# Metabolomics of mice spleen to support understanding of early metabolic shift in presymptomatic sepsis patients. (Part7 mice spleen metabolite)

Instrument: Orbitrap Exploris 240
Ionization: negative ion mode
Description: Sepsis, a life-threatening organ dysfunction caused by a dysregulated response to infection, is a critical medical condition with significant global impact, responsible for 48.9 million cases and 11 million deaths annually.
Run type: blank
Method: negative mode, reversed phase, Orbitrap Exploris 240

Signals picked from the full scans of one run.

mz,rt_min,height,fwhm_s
219.951,13.42,9.4e4,6
162.934,13.42,3.7e4,43
117.000,13.42,3.2e4,10
237.959,13.42,2.7e4,9
517.779,13.42,2.6e4,14
860.677,13.43,4.4e4,7
231.871,13.43,4.3e4,217
101.981,13.43,3.9e4,6
208.977,13.43,3.4e4,12
641.777,13.43,2.8e4,14
369.877,13.43,2.8e4,7
324.908,13.43,2.4e4,6
349.903,13.44,4.5e4,27
657.749,13.44,4.1e4,60
276.896,13.44,3.7e4,14
355.849,13.44,3.1e4,8
325.906,13.45,4.4e4,41
407.879,13.45,3.3e4,14
290.890,13.45,3.0e4,14
522.776,13.45,2.7e4,6
665.776,13.45,2.5e4,5
131.935,13.45,2.4e4,8
468.816,13.46,3.8e4,8
561.865,13.46,3.5e4,6
437.814,13.46,3.0e4,24
602.765,13.46,2.9e4,5
482.811,13.47,2.6e4,7
219.950,13.48,1.0e5,9
790.696,13.48,2.7e4,5
142.929,13.49,3.6e4,9
418.846,13.49,3.1e4,10
464.164,13.49,2.6e4,11
124.891,13.50,5.9e4,18
178.904,13.50,3.3e4,5
557.813,13.50,2.7e4,3
175.962,13.51,6.3e4,4
201.866,13.51,5.4e4,7
176.949,13.51,4.7e4,28
199.851,13.51,4.1e4,8
244.884,13.51,3.7e4,11
372.901,13.51,3.6e4,16
259.872,13.51,3.5e4,11
455.786,13.51,3.0e4,8
186.853,13.51,2.9e4,6
136.892,13.51,2.8e4,4
539.825,13.51,2.7e4,7
138.899,13.51,2.4e4,5
462.877,13.53,6.5e4,9
191.946,13.53,4.2e4,37
579.814,13.53,3.8e4,7
199.894,13.53,3.5e4,13
117.000,13.53,3.1e4,10
532.810,13.53,2.6e4,7
191.843,13.53,2.5e4,7
327.906,13.54,4.8e4,18
172.894,13.54,4.6e4,19
308.864,13.54,3.3e4,13
147.939,13.54,3.2e4,13
321.872,13.54,3.0e4,9
744.784,13.55,3.1e4,5
306.924,13.55,2.7e4,4
673.742,13.56,4.6e4,88
274.960,13.56,4.4e4,78
452.923,13.56,4.3e4,79
318.798,13.56,3.5e4,11
594.838,13.56,3.1e4,27
319.890,13.57,3.9e4,33
159.887,13.57,3.8e4,66
541.823,13.57,3.4e4,7
403.850,13.57,3.3e4,4
186.934,13.57,3.2e4,16
617.767,13.57,3.0e4,9
538.801,13.57,2.7e4,4
598.855,13.58,4.7e4,11
208.977,13.58,3.8e4,14
535.807,13.58,3.2e4,14
320.834,13.58,3.1e4,13
388.889,13.58,2.7e4,8
167.924,13.58,2.6e4,4
187.889,13.59,5.1e4,47
468.816,13.59,4.6e4,10
522.776,13.59,4.5e4,13
224.908,13.59,3.6e4,20
101.981,13.59,3.0e4,9
302.874,13.60,3.9e4,26
474.781,13.61,4.4e4,97
173.876,13.61,3.5e4,21
455.786,13.61,3.2e4,4
236.879,13.61,3.2e4,3
126.905,13.61,2.6e4,6
454.135,13.61,2.5e4,5
651.732,13.61,2.3e4,5
251.915,13.62,4.0e4,62
123.911,13.62,4.0e4,11
414.851,13.62,3.7e4,49
507.876,13.62,3.3e4,28
451.808,13.62,3.2e4,9
602.765,13.62,2.7e4,7
89.941,13.62,2.6e4,3
276.896,13.63,3.6e4,16
417.849,13.63,3.2e4,11
261.881,13.63,3.1e4,6
248.922,13.63,2.6e4,8
306.908,13.63,2.6e4,3
148.939,13.63,2.5e4,11
184.890,13.65,4.7e4,46
104.929,13.65,4.0e4,22
669.749,13.65,3.3e4,5
181.907,13.65,3.3e4,16
348.839,13.65,2.7e4,7
229.862,13.65,2.6e4,5
178.949,13.65,2.6e4,6
159.860,13.65,2.3e4,8
178.961,13.65,2.3e4,3
257.919,13.66,4.7e4,27
793.691,13.66,4.3e4,7
756.741,13.66,3.5e4,9
617.767,13.66,3.0e4,4
210.916,13.66,3.0e4,4
236.920,13.66,2.5e4,7
209.919,13.67,4.7e4,12
146.884,13.67,4.1e4,35
488.779,13.67,3.6e4,5
206.855,13.67,3.5e4,54
527.808,13.67,3.4e4,12
519.778,13.67,3.3e4,9
405.849,13.67,2.9e4,5
86.947,13.68,4.7e4,16
259.872,13.68,4.6e4,14
271.874,13.68,4.1e4,33
176.875,13.68,3.5e4,5
748.725,13.68,3.4e4,8
678.796,13.68,3.3e4,20
290.890,13.68,3.2e4,8
335.881,13.68,3.1e4,5
214.880,13.69,4.1e4,17
155.897,13.69,3.4e4,26
778.711,13.69,3.2e4,5
616.768,13.69,2.6e4,10
174.961,13.69,2.6e4,11
270.971,13.70,4.4e4,70
550.799,13.70,3.9e4,14
582.881,13.70,3.2e4,11
193.839,13.70,3.1e4,5
154.974,13.70,3.1e4,12
343.893,13.70,3.0e4,5
189.940,13.70,2.7e4,5
397.138,13.71,3.4e4,7
134.875,13.71,2.7e4,9
75.009,13.71,2.4e4,5
304.915,13.72,5.1e4,14
166.994,13.72,2.7e4,11
130.940,13.72,2.6e4,9
166.920,13.72,2.5e4,5
142.929,13.73,4.6e4,21
611.718,13.73,3.8e4,15
541.824,13.73,3.7e4,12
260.981,13.73,2.9e4,6
172.893,13.73,2.8e4,9
526.810,13.73,2.8e4,5
606.788,13.73,2.6e4,4
372.900,13.74,3.6e4,9
147.935,13.74,3.1e4,22
305.870,13.76,3.6e4,59
142.944,13.76,2.5e4,6
102.934,13.77,8.5e4,20
199.887,13.77,3.2e4,49
203.074,13.77,2.6e4,9
165.894,13.78,4.7e4,24
225.799,13.78,4.7e4,19
199.851,13.78,4.4e4,12
202.929,13.78,4.1e4,21
131.935,13.78,3.2e4,11
488.778,13.78,2.9e4,7
188.888,13.79,3.9e4,33
235.827,13.79,3.8e4,7
168.836,13.79,3.6e4,20
265.148,13.79,3.5e4,26
248.922,13.79,3.2e4,3
498.850,13.79,3.2e4,4
251.915,13.79,3.2e4,11
280.869,13.79,2.9e4,6
342.825,13.79,2.6e4,6
297.925,13.80,3.7e4,20
519.778,13.80,3.7e4,14
527.808,13.80,3.6e4,10
314.848,13.80,3.5e4,5
261.900,13.80,2.5e4,7
306.859,13.80,2.5e4,5
218.952,13.81,4.0e4,48
407.879,13.81,3.4e4,9
630.765,13.81,3.3e4,7
497.813,13.81,2.6e4,7
143.914,13.81,2.5e4,14
418.846,13.81,2.5e4,10
618.736,13.81,2.5e4,5
319.890,13.82,3.6e4,9
602.765,13.82,2.9e4,8
156.895,13.82,2.8e4,15
181.907,13.83,4.2e4,27
778.711,13.83,3.3e4,22
178.904,13.83,3.3e4,19
262.858,13.83,3.2e4,15
187.097,13.83,3.0e4,7
507.834,13.83,3.0e4,6
666.841,13.83,2.4e4,5
132.923,13.84,3.4e4,10
579.811,13.84,3.1e4,8
538.801,13.84,3.0e4,11
340.203,13.84,3.0e4,9
493.820,13.84,2.7e4,9
657.717,13.85,3.4e4,9
500.784,13.85,3.0e4,11
544.819,13.87,4.4e4,57
154.974,13.87,4.3e4,31
451.808,13.87,3.5e4,20
130.984,13.87,2.8e4,15
793.691,13.88,4.8e4,14
134.988,13.88,2.7e4,6
146.884,13.88,2.7e4,3
533.807,13.88,2.7e4,7
320.834,13.89,3.5e4,7
135.895,13.89,3.2e4,5
189.940,13.89,2.9e4,5
308.864,13.89,2.6e4,6
553.876,13.90,3.0e4,8
426.103,13.90,2.6e4,11
209.919,13.91,4.4e4,3
224.909,13.91,4.1e4,14
246.908,13.91,3.9e4,22
327.906,13.91,3.5e4,24
123.911,13.91,3.5e4,22
464.164,13.91,3.1e4,22
178.961,13.91,2.7e4,5
256.867,13.92,3.8e4,53
594.838,13.92,3.6e4,10
437.814,13.92,3.4e4,7
228.897,13.92,3.4e4,9
152.978,13.92,3.1e4,10
535.807,13.93,3.5e4,5
539.825,13.93,3.2e4,21
369.877,13.93,2.5e4,6
171.947,13.94,4.9e4,22
606.787,13.94,3.7e4,7
507.876,13.94,3.2e4,22
403.850,13.94,3.1e4,19
517.779,13.94,3.0e4,24
167.924,13.94,2.7e4,15
302.874,13.95,3.3e4,4
530.792,13.95,2.5e4,5
365.884,13.96,4.0e4,80
193.840,13.96,3.6e4,20
417.849,13.96,3.6e4,8
256.921,13.96,2.9e4,18
186.114,13.96,2.9e4,13
454.135,13.96,2.8e4,7
330.899,13.96,2.5e4,11
328.891,13.97,4.7e4,15
407.879,13.97,3.8e4,8
538.826,13.97,2.3e4,11
489.826,13.99,3.9e4,47
308.864,13.99,3.6e4,6
290.890,13.99,3.0e4,12
602.765,13.99,2.6e4,8
690.749,14.00,3.8e4,18
199.887,14.00,3.5e4,16
483.792,14.00,3.3e4,9
143.914,14.00,3.3e4,5
293.178,14.00,2.6e4,5
231.871,14.01,4.4e4,34
790.696,14.01,4.0e4,5
208.977,14.01,3.2e4,12
744.784,14.01,2.9e4,5
468.816,14.01,2.8e4,13
199.851,14.02,5.1e4,3
89.941,14.02,3.9e4,24
385.163,14.02,3.3e4,7
344.864,14.02,2.6e4,5
398.887,14.03,3.8e4,9
669.749,14.03,3.0e4,10
544.819,14.04,3.5e4,5
172.894,14.04,3.2e4,7
232.840,14.04,2.7e4,5
289.895,14.05,4.6e4,64
186.853,14.05,2.7e4,4
498.850,14.05,2.5e4,3
117.000,14.05,2.5e4,5
557.814,14.05,2.4e4,5
175.962,14.06,6.1e4,24
304.915,14.06,5.3e4,5
372.901,14.06,4.8e4,29
414.851,14.06,4.0e4,22
474.781,14.06,3.6e4,30
166.994,14.07,3.8e4,20
178.960,14.07,3.5e4,7
176.949,14.07,3.2e4,7
266.896,14.08,3.4e4,24
146.884,14.08,3.2e4,9
134.875,14.08,3.1e4,11
337.876,14.08,2.3e4,3
219.951,14.09,9.8e4,7
624.707,14.09,3.7e4,14
225.799,14.09,3.6e4,14
222.841,14.11,4.8e4,10
385.163,14.11,4.6e4,20
136.892,14.11,4.2e4,7
229.862,14.11,3.7e4,7
292.883,14.11,3.2e4,22
860.679,14.11,3.1e4,5
522.776,14.11,2.6e4,4
233.890,14.12,4.8e4,59
218.868,14.12,3.4e4,13
617.767,14.12,3.1e4,9
450.842,14.12,3.0e4,11
561.865,14.12,2.9e4,6
384.874,14.13,4.1e4,21
463.890,14.13,3.9e4,35
591.763,14.13,3.2e4,9
276.896,14.13,3.1e4,4
261.881,14.13,3.0e4,6
306.924,14.13,2.7e4,8
464.803,14.14,4.1e4,59
404.954,14.14,3.8e4,9
756.741,14.14,3.7e4,8
343.893,14.14,3.6e4,8
162.934,14.14,3.5e4,16
214.880,14.14,3.4e4,6
218.952,14.14,3.2e4,23
147.939,14.14,3.0e4,22
178.904,14.14,2.9e4,5
342.825,14.14,2.7e4,5
602.765,14.14,2.5e4,5
380.922,14.15,5.1e4,45
228.897,14.15,3.8e4,7
350.858,14.15,3.7e4,4
159.887,14.15,3.6e4,25
597.790,14.15,3.2e4,5
690.749,14.15,2.9e4,7
134.988,14.15,2.8e4,7
536.211,14.15,2.6e4,9
321.872,14.16,3.7e4,3
189.940,14.16,3.3e4,14
556.720,14.16,3.3e4,38
519.778,14.16,3.3e4,11
173.876,14.16,3.1e4,22
156.895,14.16,3.0e4,9
148.939,14.16,2.7e4,7
195.855,14.16,2.6e4,7
157.863,14.17,4.0e4,53
744.785,14.17,3.3e4,5
418.846,14.17,2.8e4,11
209.929,14.17,2.6e4,4
397.138,14.18,3.8e4,20
86.947,14.18,3.5e4,8
132.923,14.18,3.5e4,12
141.936,14.18,3.4e4,10
202.929,14.18,3.3e4,38
271.874,14.19,4.2e4,39
535.807,14.19,3.6e4,6
748.724,14.19,3.5e4,5
203.074,14.19,3.4e4,11
550.799,14.19,3.3e4,5
204.974,14.19,3.3e4,9
187.098,14.19,2.6e4,8
398.887,14.19,2.6e4,5
348.839,14.19,2.4e4,5
319.890,14.21,3.4e4,9
538.801,14.22,4.1e4,34
184.890,14.23,4.0e4,8
557.871,14.23,3.0e4,10
155.897,14.23,2.7e4,11
89.941,14.24,3.9e4,11
176.949,14.24,3.9e4,12
276.896,14.24,3.7e4,26
210.916,14.24,3.1e4,9
147.942,14.24,2.8e4,3
321.889,14.24,2.6e4,6
365.884,14.25,4.8e4,40
304.915,14.25,4.6e4,10
624.754,14.25,4.4e4,39
330.899,14.25,4.0e4,10
306.908,14.25,3.5e4,20
147.935,14.25,3.3e4,15
143.914,14.26,3.7e4,11
468.817,14.26,3.6e4,11
318.798,14.26,3.2e4,11
172.830,14.26,3.1e4,4
209.929,14.26,2.4e4,6
477.778,14.26,2.4e4,6
124.891,14.27,4.8e4,17
278.889,14.27,3.7e4,17
172.894,14.27,3.2e4,9
136.872,14.27,3.1e4,7
178.904,14.27,2.8e4,3
583.810,14.27,2.3e4,5
260.902,14.28,4.4e4,18
588.819,14.28,2.4e4,5
228.897,14.29,4.0e4,11
101.981,14.29,3.3e4,12
199.851,14.29,3.1e4,3
